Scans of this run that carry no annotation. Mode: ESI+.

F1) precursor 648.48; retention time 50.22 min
135.1167 [2]
149.0233 [3]
157.1222 [5]
175.1329 [12]
233.1746 [4]
264.2682 [65]
265.2718 [14]
278.2839 [100]
279.2873 [21]
280.2952 [2]
292.2998 [2]
362.2361 [2]
376.2514 [2]

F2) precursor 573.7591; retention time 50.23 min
133.0860 [14]
149.0232 [10]
157.1223 [48]
175.1329 [100]
182.1901 [10]
233.1745 [37]
257.2477 [15]
258.2509 [24]
259.2534 [14]
389.2507 [12]
413.2663 [23]
447.2912 [14]
505.3342 [12]
563.3764 [15]

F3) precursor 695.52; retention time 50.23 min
149.0233 [31]
157.0861 [8]
157.1223 [9]
162.1125 [8]
175.1329 [24]
184.0733 [100]
185.0769 [17]
233.1745 [12]
278.2838 [12]
301.1409 [24]
413.2658 [90]
522.5242 [8]
616.5278 [6]
679.5965 [17]

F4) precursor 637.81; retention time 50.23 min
149.0233 [28]
157.1223 [42]
173.1323 [32]
175.1329 [100]
223.0634 [16]
233.1746 [47]
238.2528 [16]
257.2474 [21]
282.2787 [21]
389.2511 [17]
447.2929 [24]
505.3336 [22]
563.3767 [21]
621.4180 [22]

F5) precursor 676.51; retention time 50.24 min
157.1223 [8]
173.1325 [63]
174.1359 [11]
175.1327 [20]
184.0733 [11]
233.1745 [8]
264.2683 [23]
276.2682 [9]
278.2838 [52]
279.2876 [11]
290.2839 [100]
291.2872 [18]
357.2422 [17]
393.2964 [8]

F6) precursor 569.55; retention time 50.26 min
157.1222 [3]
175.1328 [5]
187.1692 [2]
227.2006 [8]
257.2473 [100]
258.2507 [19]
275.2576 [6]
284.2944 [3]
285.2784 [15]
286.2818 [3]

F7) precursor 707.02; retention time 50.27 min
149.0234 [20]
157.1221 [7]
167.0336 [3]
175.1329 [16]
180.0867 [7]
184.0733 [100]
185.0769 [7]
227.2004 [4]
233.1740 [5]
299.2578 [4]
313.2729 [4]
537.4876 [39]
672.5201 [3]
690.5298 [11]

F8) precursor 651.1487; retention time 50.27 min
149.0234 [14]
157.1224 [39]
175.1329 [100]
176.1364 [10]
233.1745 [45]
257.2468 [10]
264.2683 [90]
265.2718 [52]
266.2796 [11]
278.2840 [76]
279.2873 [66]
280.2944 [12]
291.2169 [9]
457.2646 [9]

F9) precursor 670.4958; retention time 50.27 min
149.0234 [44]
157.1223 [14]
175.1330 [37]
227.2004 [56]
233.1747 [15]
285.0092 [10]
290.2841 [16]
355.0695 [9]
359.0277 [12]
360.0289 [9]
361.0262 [11]
590.5120 [100]
591.5153 [48]
592.5234 [21]

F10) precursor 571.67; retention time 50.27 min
133.0861 [2]
157.1224 [7]
159.1379 [3]
175.1328 [14]
227.2003 [7]
233.1744 [4]
257.2473 [100]
258.2506 [26]
259.2540 [3]
275.2582 [5]
285.2782 [14]
286.2810 [3]
413.2661 [3]

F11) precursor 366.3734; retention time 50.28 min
57.0707 [77]
59.0499 [37]
67.0550 [26]
69.0706 [100]
71.0863 [66]
81.0705 [57]
83.0861 [89]
85.1018 [35]
95.0861 [66]
97.1016 [74]
109.1015 [44]
111.1171 [36]
123.1171 [31]
284.2946 [29]

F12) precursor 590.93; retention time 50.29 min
133.0860 [16]
149.0235 [16]
157.1223 [48]
175.1330 [100]
233.1742 [32]
239.0951 [30]
255.2319 [43]
285.0094 [80]
299.0609 [35]
307.2609 [12]
344.9751 [11]
355.0700 [43]
413.2658 [13]
418.9951 [13]

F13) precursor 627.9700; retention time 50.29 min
149.0233 [23]
157.1223 [25]
175.1329 [53]
227.2005 [100]
228.2039 [16]
233.1747 [15]
264.2680 [10]
278.2836 [17]
285.0097 [8]
299.0617 [10]
355.0685 [11]
431.2588 [8]
461.3039 [11]
499.2433 [7]

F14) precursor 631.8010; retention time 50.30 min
133.0860 [11]
149.0234 [24]
157.1223 [45]
175.1330 [100]
184.0733 [23]
227.2003 [16]
233.1746 [42]
264.2683 [59]
278.2841 [48]
279.2872 [14]
413.2667 [16]
447.2926 [13]
505.3342 [12]
621.4185 [11]

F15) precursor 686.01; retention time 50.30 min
149.0233 [35]
157.1223 [23]
175.1329 [54]
225.0429 [13]
233.1745 [18]
285.0097 [21]
299.0612 [24]
355.0697 [25]
359.0281 [36]
590.5125 [32]
603.5146 [22]
604.5262 [100]
605.5300 [51]
606.5356 [14]

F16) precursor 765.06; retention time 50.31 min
175.1330 [59]
179.1064 [10]
184.0733 [56]
199.1693 [100]
200.1728 [20]
227.2005 [41]
233.1748 [23]
255.2318 [38]
309.2785 [93]
310.2818 [33]
311.2926 [13]
313.2730 [17]
358.1954 [16]
413.2658 [14]

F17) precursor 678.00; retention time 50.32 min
157.1223 [4]
173.1325 [7]
175.1328 [9]
184.0734 [9]
227.2003 [13]
255.2318 [12]
264.2686 [17]
276.2684 [5]
278.2840 [100]
279.2876 [13]
290.2840 [80]
291.2874 [20]
292.2977 [6]
546.5243 [6]

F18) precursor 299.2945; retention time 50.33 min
55.0552 [15]
57.0707 [100]
69.0706 [36]
71.0863 [73]
81.0705 [20]
83.0862 [31]
85.1018 [44]
89.0602 [31]
95.0861 [25]
97.1017 [29]
103.0759 [14]
109.1016 [14]
135.1170 [12]
271.2630 [17]

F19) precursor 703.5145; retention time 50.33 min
149.0234 [13]
157.1224 [6]
175.1329 [16]
184.0734 [100]
185.0770 [4]
227.2005 [6]
233.1748 [6]
285.0093 [7]
299.0615 [6]
355.0704 [7]
359.0282 [8]
584.5020 [6]
604.5263 [14]
605.5313 [10]

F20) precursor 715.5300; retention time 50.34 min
149.0234 [23]
157.1224 [9]
167.0341 [3]
175.1330 [23]
176.1366 [2]
184.0733 [100]
185.0770 [4]
191.1427 [4]
227.2004 [27]
228.2034 [3]
233.1749 [7]
236.1489 [3]
363.2886 [3]
520.3003 [3]

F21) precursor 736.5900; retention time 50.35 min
157.1221 [3]
175.1328 [6]
184.0731 [3]
199.1692 [18]
227.2004 [96]
228.2039 [15]
233.1746 [3]
255.2316 [100]
256.2349 [18]
283.2626 [24]
284.2663 [4]
313.2734 [5]
549.4875 [39]
551.5023 [6]

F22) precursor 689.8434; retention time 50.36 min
149.0233 [7]
157.1222 [4]
175.1329 [9]
184.0733 [100]
227.2004 [39]
233.1744 [4]
255.2316 [44]
278.2838 [7]
290.2837 [6]

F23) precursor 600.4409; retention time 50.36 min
175.1329 [100]
233.1746 [51]
257.2475 [58]
271.2628 [69]
272.2658 [18]
285.2781 [44]
299.2940 [52]
300.2968 [15]
309.2789 [16]
389.2515 [14]
413.2638 [13]
447.2930 [21]
505.3341 [18]
563.3759 [15]

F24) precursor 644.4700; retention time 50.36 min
133.0861 [7]
149.0233 [15]
157.1222 [20]
175.1329 [53]
184.0735 [7]
191.1429 [6]
233.1745 [21]
264.2680 [20]
278.2839 [100]
279.2873 [21]
290.2840 [60]
291.2867 [18]
563.3776 [6]
621.4176 [8]

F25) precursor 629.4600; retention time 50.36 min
175.1329 [59]
227.2004 [100]
228.2038 [17]
233.1747 [27]
264.2683 [44]
278.2840 [66]
279.2873 [11]
355.0699 [7]
413.2655 [19]
447.2924 [8]
461.3055 [8]
499.2391 [28]
500.2434 [9]
505.3342 [9]

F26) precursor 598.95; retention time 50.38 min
133.0858 [12]
149.0233 [19]
157.1223 [47]
175.1329 [100]
176.1362 [12]
227.2009 [19]
233.1744 [39]
257.2471 [53]
271.2630 [74]
285.2786 [37]
299.2934 [35]
312.3249 [12]
447.2911 [12]
505.3336 [14]

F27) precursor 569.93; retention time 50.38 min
133.0858 [6]
149.0233 [9]
157.1223 [13]
159.1379 [4]
175.1329 [25]
227.2004 [31]
228.2037 [6]
233.1744 [7]
257.2472 [100]
258.2508 [19]
275.2582 [5]
284.2935 [5]
285.2772 [13]
422.8040 [4]

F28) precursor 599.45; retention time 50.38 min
149.0233 [20]
157.1223 [43]
175.1329 [100]
227.2004 [14]
233.1747 [36]
257.2475 [23]
271.2629 [36]
285.2782 [13]
299.2936 [15]
389.2507 [19]
413.2657 [13]
447.2930 [22]
505.3338 [21]
563.3757 [20]

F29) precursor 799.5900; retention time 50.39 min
167.0338 [100]
168.0372 [10]
175.1329 [12]
184.0734 [4]
203.1434 [2]
219.1742 [60]
227.2004 [2]
233.1752 [4]
279.1584 [4]
413.2658 [5]
797.5533 [2]

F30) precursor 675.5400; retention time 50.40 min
173.1325 [55]
174.1356 [8]
175.1327 [16]
227.2004 [86]
228.2038 [14]
233.1747 [8]
255.2319 [87]
256.2352 [13]
264.2684 [22]
278.2839 [54]
279.2873 [8]
290.2839 [100]
357.2418 [19]
546.5232 [7]

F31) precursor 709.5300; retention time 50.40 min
149.0234 [16]
157.1224 [14]
175.1329 [37]
180.0867 [12]
184.0734 [81]
185.0769 [13]
233.1745 [16]
299.2582 [14]
313.2727 [12]
413.2657 [25]
537.4877 [100]
538.4910 [46]
539.4952 [9]
690.5298 [15]

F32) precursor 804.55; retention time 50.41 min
171.0052 [4]
175.1329 [7]
184.0734 [3]
189.0159 [5]
219.1743 [11]
220.1776 [5]
227.2003 [4]
233.1747 [4]
299.0615 [2]
301.1408 [29]
302.1442 [6]
413.2659 [100]
414.2692 [32]
415.2722 [6]

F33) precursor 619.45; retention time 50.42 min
175.1329 [100]
176.1360 [13]
227.2001 [11]
233.1743 [45]
234.1782 [9]
239.1058 [9]
264.2682 [8]
282.2790 [9]
340.3573 [31]
474.4684 [15]
505.3345 [9]
563.3759 [11]
572.5449 [18]
617.5925 [13]

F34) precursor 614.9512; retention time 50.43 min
175.1329 [100]
176.1365 [11]
227.2003 [63]
228.2037 [16]
233.1745 [45]
264.2681 [22]
299.0615 [10]
413.2660 [14]
474.4665 [25]
500.2422 [15]
501.2461 [18]
554.5304 [14]
570.5240 [10]
572.5399 [32]

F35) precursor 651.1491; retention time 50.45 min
149.0231 [13]
157.1224 [44]
175.1329 [100]
176.1365 [11]
233.1745 [33]
264.2683 [61]
265.2720 [45]
266.2812 [9]
278.2842 [78]
279.2872 [66]
280.2974 [14]
284.2947 [11]
340.3576 [12]
552.5353 [11]

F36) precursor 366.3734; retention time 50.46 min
55.0551 [25]
57.0707 [75]
69.0707 [100]
71.0863 [58]
81.0705 [55]
83.0862 [97]
85.1018 [40]
95.0861 [64]
97.1017 [85]
109.1016 [45]
111.1171 [38]
121.1013 [29]
123.1171 [31]
135.1169 [35]

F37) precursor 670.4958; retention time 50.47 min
149.0234 [100]
157.1224 [22]
175.1330 [49]
227.2004 [75]
233.1746 [23]
285.0092 [15]
290.2841 [26]
355.0690 [12]
359.0283 [17]
361.0264 [14]
429.2330 [13]
590.5120 [67]
591.5156 [29]
592.5241 [16]

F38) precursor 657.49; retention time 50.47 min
157.1222 [10]
173.1325 [100]
174.1359 [14]
175.1326 [23]
185.1324 [11]
227.2006 [20]
233.1747 [10]
255.2102 [6]
265.1956 [3]
278.2838 [5]
357.2421 [29]
358.2456 [9]
447.2896 [4]
505.3329 [4]

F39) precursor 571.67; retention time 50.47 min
133.0861 [16]
149.0235 [23]
157.1222 [47]
175.1329 [100]
176.1363 [8]
182.1905 [10]
227.2004 [53]
228.2032 [11]
233.1748 [33]
257.2475 [52]
258.2512 [10]
389.2490 [8]
413.2665 [14]
422.8028 [10]

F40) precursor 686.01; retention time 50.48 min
149.0233 [38]
157.1224 [20]
175.1331 [45]
225.0431 [13]
233.1749 [17]
285.0092 [22]
299.0619 [21]
355.0700 [18]
359.0282 [32]
429.2329 [21]
590.5125 [15]
603.5148 [15]
604.5266 [100]
605.5308 [47]

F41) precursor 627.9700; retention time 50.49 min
149.0235 [15]
157.1223 [13]
175.1329 [23]
227.2005 [55]
228.2040 [9]
233.1750 [10]
278.2831 [7]
285.0096 [6]
299.0616 [6]
355.0702 [6]
443.1781 [16]
499.2396 [100]
500.2434 [32]
555.3011 [14]

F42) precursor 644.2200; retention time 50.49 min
133.0860 [7]
149.0233 [14]
157.1223 [22]
175.1329 [43]
233.1745 [15]
264.2679 [15]
278.2840 [100]
279.2878 [18]
290.2838 [50]
291.2868 [14]
340.3573 [13]
413.2662 [6]
505.3328 [6]
563.3770 [7]

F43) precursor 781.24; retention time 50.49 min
167.0340 [19]
171.1380 [38]
175.1329 [68]
179.1067 [22]
184.0733 [27]
227.2004 [82]
233.1744 [27]
255.2317 [81]
301.1405 [22]
311.2941 [56]
393.2971 [100]
401.2108 [51]
403.2261 [22]
413.2662 [75]

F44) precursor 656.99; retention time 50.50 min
149.0234 [6]
157.1223 [18]
173.1325 [100]
174.1358 [13]
175.1329 [42]
185.1325 [11]
227.2005 [26]
233.1747 [18]
255.2095 [6]
278.2838 [6]
357.2422 [30]
358.2449 [7]
505.3333 [5]
563.3735 [5]

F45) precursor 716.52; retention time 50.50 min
149.0234 [22]
157.1225 [7]
167.0338 [3]
175.1330 [15]
184.0734 [100]
185.0773 [3]
227.2004 [18]
228.2039 [3]
233.1748 [7]
447.2936 [2]
563.3793 [3]
621.4164 [2]
645.6097 [2]
679.4616 [2]

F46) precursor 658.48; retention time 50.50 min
157.1222 [7]
173.1325 [41]
174.1358 [7]
175.1328 [16]
185.1324 [4]
227.2004 [7]
233.1746 [7]
264.2683 [17]
278.2840 [14]
290.2839 [100]
357.2422 [12]
358.2450 [4]
447.2926 [4]
505.3337 [3]

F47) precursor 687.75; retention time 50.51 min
149.0234 [100]
157.1224 [29]
175.1330 [76]
233.1745 [29]
285.0094 [17]
290.2841 [37]
299.0618 [19]
355.0696 [20]
359.0278 [16]
429.2332 [33]
590.5115 [36]
591.5154 [16]
605.5315 [36]
606.5333 [12]

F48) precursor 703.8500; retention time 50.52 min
149.0233 [12]
157.1222 [7]
175.1330 [19]
184.0733 [100]
227.2004 [6]
233.1747 [8]
285.0095 [7]
299.0608 [6]
340.3570 [9]
355.0691 [9]
359.0279 [7]
518.3561 [6]
604.5274 [19]
605.5298 [13]

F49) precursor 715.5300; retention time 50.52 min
149.0233 [36]
157.1223 [11]
167.0336 [4]
175.1329 [25]
184.0733 [100]
185.0773 [4]
227.2005 [30]
228.2039 [4]
233.1745 [12]
447.2947 [4]
505.3342 [4]
563.3778 [4]
645.6077 [4]
679.4583 [4]

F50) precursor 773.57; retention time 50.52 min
169.9898 [15]
175.1329 [100]
184.0734 [64]
233.1746 [47]
285.0100 [14]
299.0618 [21]
351.1938 [28]
352.1932 [16]
355.0693 [15]
365.2109 [27]
383.2052 [25]
413.2663 [28]
587.4435 [22]
737.5009 [17]

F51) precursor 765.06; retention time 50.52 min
175.1330 [98]
179.1067 [33]
184.0733 [80]
199.1693 [100]
227.2005 [52]
233.1747 [38]
255.2320 [43]
309.2785 [91]
310.2814 [30]
311.2942 [27]
358.1953 [31]
403.2258 [24]
413.2669 [28]
552.2731 [30]

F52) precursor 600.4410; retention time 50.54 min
175.1330 [100]
176.1368 [12]
233.1746 [48]
255.2319 [8]
291.2158 [10]
367.2678 [7]
389.2497 [25]
413.2663 [23]
441.3019 [7]
447.2933 [28]
505.3352 [30]
506.3388 [7]
563.3770 [27]
564.3848 [8]

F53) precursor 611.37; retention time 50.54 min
157.1224 [5]
175.1330 [13]
227.2005 [13]
233.1747 [6]
285.0092 [7]
299.0613 [6]
355.0694 [8]
387.1144 [7]
443.1770 [35]
444.1803 [11]
499.2396 [100]
500.2430 [40]
501.2465 [6]
555.3029 [4]

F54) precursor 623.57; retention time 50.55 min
149.0234 [11]
175.1330 [26]
233.1746 [11]
270.2790 [92]
271.2824 [18]
282.2790 [100]
283.2825 [21]
340.3571 [51]
341.3605 [13]
504.5139 [20]
577.2078 [16]
605.5620 [56]
606.5652 [27]
623.5726 [21]

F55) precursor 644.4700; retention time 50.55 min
149.0233 [12]
157.1224 [23]
175.1329 [53]
176.1363 [5]
184.0735 [6]
227.2005 [5]
233.1746 [17]
264.2686 [10]
278.2841 [100]
279.2870 [22]
290.2840 [39]
291.2874 [12]
292.2977 [6]
340.3575 [7]

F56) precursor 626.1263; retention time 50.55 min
149.0233 [11]
157.1223 [9]
175.1329 [20]
227.2005 [38]
233.1748 [8]
270.2786 [8]
282.2786 [8]
299.0607 [5]
340.3569 [9]
355.0697 [7]
443.1766 [12]
499.2393 [100]
555.3020 [14]
606.5641 [6]

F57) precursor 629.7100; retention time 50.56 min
149.0233 [13]
157.1223 [11]
175.1329 [27]
227.2004 [44]
228.2039 [9]
233.1747 [11]
264.2685 [7]
278.2840 [12]
443.1768 [17]
444.1794 [6]
499.2394 [100]
500.2428 [45]
501.2455 [8]
555.3021 [12]

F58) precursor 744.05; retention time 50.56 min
167.0555 [21]
175.1331 [40]
184.0734 [28]
195.0030 [95]
199.1693 [30]
225.0429 [24]
285.0094 [59]
299.0615 [73]
300.0620 [26]
309.2785 [30]
355.0698 [62]
359.0282 [100]
360.0285 [37]
550.2570 [21]

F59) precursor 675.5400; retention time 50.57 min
149.0235 [7]
157.1223 [5]
173.1325 [32]
175.1328 [11]
227.2005 [100]
228.2039 [16]
255.2318 [100]
256.2353 [19]
264.2682 [9]
278.2840 [45]
279.2875 [8]
290.2840 [50]
357.2419 [9]
546.5252 [6]

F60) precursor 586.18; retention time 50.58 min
124.1124 [8]
133.0860 [7]
149.0235 [8]
157.1224 [29]
159.1379 [5]
175.1329 [57]
176.1363 [7]
227.2004 [100]
228.2039 [19]
233.1747 [16]
283.2631 [14]
311.2939 [6]
413.2664 [5]
568.5115 [8]

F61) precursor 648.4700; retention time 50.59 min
184.0732 [4]
233.1745 [14]
264.2683 [66]
265.2722 [12]
278.2840 [100]
279.2871 [23]
280.2975 [5]
282.2771 [3]
291.2160 [3]
340.3570 [8]
376.2512 [3]
509.4566 [18]
552.5377 [6]
646.4827 [3]

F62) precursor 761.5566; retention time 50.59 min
175.1331 [24]
184.0735 [35]
199.1694 [96]
223.0634 [10]
225.0427 [10]
227.2006 [44]
255.2319 [15]
285.0094 [21]
299.0616 [31]
300.0626 [11]
309.2787 [100]
310.2816 [17]
355.0698 [23]
359.0283 [19]

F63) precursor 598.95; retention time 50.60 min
133.0860 [15]
149.0233 [20]
157.1224 [45]
175.1330 [100]
226.2531 [10]
227.2006 [25]
233.1746 [35]
238.2530 [12]
255.2326 [11]
271.2635 [10]
413.2641 [12]
447.2915 [12]
505.3333 [13]
563.3751 [12]

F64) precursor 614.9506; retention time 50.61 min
175.1330 [100]
176.1363 [11]
227.2005 [57]
233.1746 [42]
264.2684 [12]
413.2655 [18]
444.1804 [15]
445.1834 [11]
447.2922 [11]
500.2429 [48]
501.2459 [51]
554.5302 [15]
563.3778 [11]
572.5405 [33]

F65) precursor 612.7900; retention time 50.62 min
157.1223 [7]
175.1330 [16]
227.2004 [18]
233.1748 [6]
285.0094 [6]
299.0615 [6]
355.0696 [6]
387.1146 [9]
443.1768 [40]
444.1800 [14]
499.2394 [100]
500.2428 [41]
501.2458 [10]
555.2999 [3]

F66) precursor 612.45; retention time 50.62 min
149.0233 [4]
157.1223 [7]
175.1328 [16]
227.2004 [19]
233.1744 [6]
285.0089 [6]
299.0612 [7]
355.0693 [7]
387.1144 [8]
443.1766 [37]
444.1798 [12]
499.2393 [100]
500.2426 [40]
501.2455 [8]

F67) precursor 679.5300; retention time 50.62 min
149.0235 [3]
157.1223 [3]
175.1329 [7]
184.0734 [4]
233.1743 [3]
264.2683 [6]
278.2840 [100]
279.2874 [25]
290.2840 [27]
291.2873 [8]
292.2989 [5]
340.3571 [7]
376.2515 [3]
546.5238 [3]

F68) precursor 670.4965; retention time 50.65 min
149.0234 [100]
157.1223 [21]
175.1330 [56]
227.2004 [74]
233.1743 [22]
285.0092 [13]
290.2837 [14]
359.0280 [17]
360.0282 [12]
361.0266 [13]
429.2323 [16]
499.2389 [15]
590.5126 [34]
591.5165 [15]

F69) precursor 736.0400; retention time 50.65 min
157.1225 [19]
175.1330 [41]
184.0734 [23]
199.1693 [82]
227.2005 [76]
233.1747 [14]
255.2318 [74]
283.2630 [100]
284.2664 [15]
313.2739 [34]
327.2885 [21]
549.4879 [67]
551.5034 [26]
563.5036 [18]

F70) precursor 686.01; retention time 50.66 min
149.0234 [32]
157.1223 [16]
175.1329 [35]
233.1745 [13]
285.0095 [12]
299.0615 [13]
355.0696 [19]
359.0280 [21]
429.2327 [16]
577.2068 [13]
590.5100 [15]
604.5269 [100]
605.5309 [53]
606.5352 [11]

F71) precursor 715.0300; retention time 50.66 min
149.0233 [33]
157.1222 [11]
167.0337 [3]
175.1329 [27]
177.0545 [3]
184.0733 [100]
191.1427 [3]
223.0633 [3]
227.2004 [29]
233.1747 [13]
294.2786 [3]
447.2917 [3]
505.3331 [4]
621.4194 [3]

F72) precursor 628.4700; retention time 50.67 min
149.0235 [13]
157.1223 [9]
175.1328 [21]
227.2004 [46]
228.2032 [7]
233.1743 [8]
278.2840 [7]
443.1772 [14]
444.1794 [6]
499.2393 [100]
500.2428 [42]
501.2455 [6]
555.3022 [13]
556.3058 [7]

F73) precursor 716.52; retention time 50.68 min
149.0234 [18]
157.1223 [6]
175.1330 [14]
184.0734 [100]
185.0769 [4]
227.2005 [18]
228.2041 [3]
233.1747 [6]
389.2509 [2]
447.2932 [3]
505.3345 [3]
563.3772 [3]
621.4173 [3]
679.4588 [3]

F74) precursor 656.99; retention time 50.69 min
157.1223 [18]
173.1325 [100]
174.1359 [13]
175.1329 [42]
185.1325 [10]
227.2005 [32]
233.1745 [18]
278.2840 [8]
357.2423 [30]
358.2455 [6]
447.2931 [6]
505.3344 [5]
563.3762 [6]
621.4172 [5]

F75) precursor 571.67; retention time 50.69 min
133.0862 [21]
149.0235 [30]
157.1224 [49]
159.1381 [9]
175.1330 [100]
182.1904 [13]
227.2006 [67]
228.2042 [12]
233.1747 [35]
310.2819 [9]
340.3576 [8]
413.2661 [18]
422.8027 [11]
569.3121 [9]

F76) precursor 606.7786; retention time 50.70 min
133.0860 [19]
149.0234 [17]
157.1224 [50]
159.1378 [10]
175.0748 [8]
175.1329 [100]
176.1362 [11]
233.1744 [30]
239.0944 [7]
255.2316 [83]
256.2350 [12]
430.2161 [5]
505.3332 [7]
604.5307 [13]

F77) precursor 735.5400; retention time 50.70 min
157.1224 [30]
174.9924 [15]
175.1330 [65]
184.0733 [55]
199.1692 [85]
227.2004 [95]
233.1745 [27]
255.2318 [85]
283.2628 [100]
313.2734 [50]
327.2886 [28]
549.4874 [16]
551.5025 [37]
563.5032 [35]

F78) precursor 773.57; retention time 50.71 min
167.0339 [14]
175.1330 [100]
184.0737 [63]
229.0395 [14]
233.1744 [44]
299.0604 [20]
359.0271 [16]
365.2094 [33]
383.2028 [20]
413.2660 [25]
414.2681 [14]
587.4457 [20]
599.4464 [18]
737.5014 [16]

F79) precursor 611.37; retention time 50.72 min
157.1223 [6]
175.1329 [13]
227.2005 [12]
233.1747 [5]
285.0095 [7]
299.0613 [6]
355.0696 [7]
387.1142 [6]
443.1767 [35]
444.1802 [12]
499.2394 [100]
500.2428 [40]
501.2459 [7]
555.3024 [4]

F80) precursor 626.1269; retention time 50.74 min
149.0234 [12]
157.1224 [13]
175.1329 [28]
227.2006 [49]
233.1743 [10]
270.2785 [5]
285.0089 [5]
299.0607 [5]
340.3565 [7]
355.0697 [7]
430.2172 [6]
443.1769 [13]
499.2395 [100]
555.3023 [17]

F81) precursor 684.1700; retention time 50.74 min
149.0234 [14]
157.1223 [11]
175.1329 [26]
233.1745 [11]
278.2837 [13]
285.0094 [11]
299.0615 [8]
355.0697 [9]
359.0282 [18]
602.5110 [20]
603.5162 [10]
604.5273 [100]
605.5305 [46]
606.5358 [11]

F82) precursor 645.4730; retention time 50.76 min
149.0234 [9]
157.1223 [14]
159.1378 [3]
175.1329 [30]
184.0733 [12]
227.2000 [4]
233.1740 [10]
264.2684 [12]
278.2839 [100]
279.2873 [19]
292.2989 [6]
340.3568 [6]
621.4166 [4]
645.4774 [6]

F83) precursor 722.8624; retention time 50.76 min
151.1484 [8]
157.1224 [16]
175.1330 [39]
184.0734 [100]
185.0772 [12]
233.1745 [14]
299.2575 [10]
313.2731 [28]
413.2664 [17]
537.4883 [11]
549.4877 [28]
550.4916 [12]
551.5031 [78]
552.5067 [36]

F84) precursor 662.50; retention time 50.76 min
175.1328 [4]
264.2683 [5]
278.2840 [100]
279.2872 [22]
290.2838 [15]
291.2872 [5]
292.2993 [7]
376.2511 [3]

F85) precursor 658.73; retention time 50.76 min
157.1223 [13]
173.1325 [60]
174.1358 [9]
175.1329 [29]
185.1324 [6]
227.2003 [12]
233.1745 [12]
264.2684 [18]
278.2841 [18]
290.2840 [100]
357.2423 [17]
447.2929 [9]
505.3342 [8]
621.4194 [6]

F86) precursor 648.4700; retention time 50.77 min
184.0734 [9]
227.2004 [5]
233.1749 [22]
264.2684 [61]
265.2722 [10]
278.2840 [100]
279.2877 [27]
280.2918 [2]
291.2168 [4]
309.2279 [3]
340.3572 [7]
367.2685 [4]
509.4566 [46]
552.5352 [5]

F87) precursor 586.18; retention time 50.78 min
124.1125 [5]
133.0860 [5]
149.0235 [8]
157.1223 [21]
175.1330 [49]
176.1360 [5]
227.2005 [100]
228.2039 [17]
233.1745 [13]
283.2635 [6]
311.2939 [5]
413.2657 [5]
563.3765 [5]
568.5090 [7]

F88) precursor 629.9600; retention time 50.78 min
149.0234 [18]
157.1223 [25]
175.1328 [48]
227.2005 [64]
228.2034 [11]
233.1750 [17]
264.2683 [9]
278.2843 [17]
413.2638 [7]
443.1768 [18]
499.2394 [100]
500.2419 [47]
501.2419 [9]
555.3024 [14]

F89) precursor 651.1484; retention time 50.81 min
149.0234 [15]
157.1223 [42]
159.1382 [10]
175.1329 [100]
176.1364 [13]
233.1746 [42]
264.2683 [28]
265.2720 [12]
278.2840 [20]
279.2873 [20]
291.2163 [8]
340.3574 [14]
509.4562 [31]
510.4609 [18]

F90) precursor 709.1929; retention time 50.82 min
149.0235 [7]
157.1224 [7]
175.1330 [21]
184.0734 [100]
185.0770 [18]
186.0778 [3]
227.2004 [5]
233.1748 [8]
299.2575 [3]
340.3567 [7]
413.2662 [13]
536.5393 [6]
537.4849 [20]
538.4894 [8]

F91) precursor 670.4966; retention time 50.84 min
149.0233 [100]
157.1224 [25]
175.1329 [55]
227.2004 [81]
233.1744 [23]
285.0089 [16]
290.2841 [19]
299.0611 [13]
355.0701 [12]
359.0276 [20]
360.0283 [18]
361.0255 [20]
590.5120 [40]
591.5172 [16]

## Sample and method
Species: Entotheonella (enriched from Theonella swinhoei)
Instrument: Q Exactive
Study: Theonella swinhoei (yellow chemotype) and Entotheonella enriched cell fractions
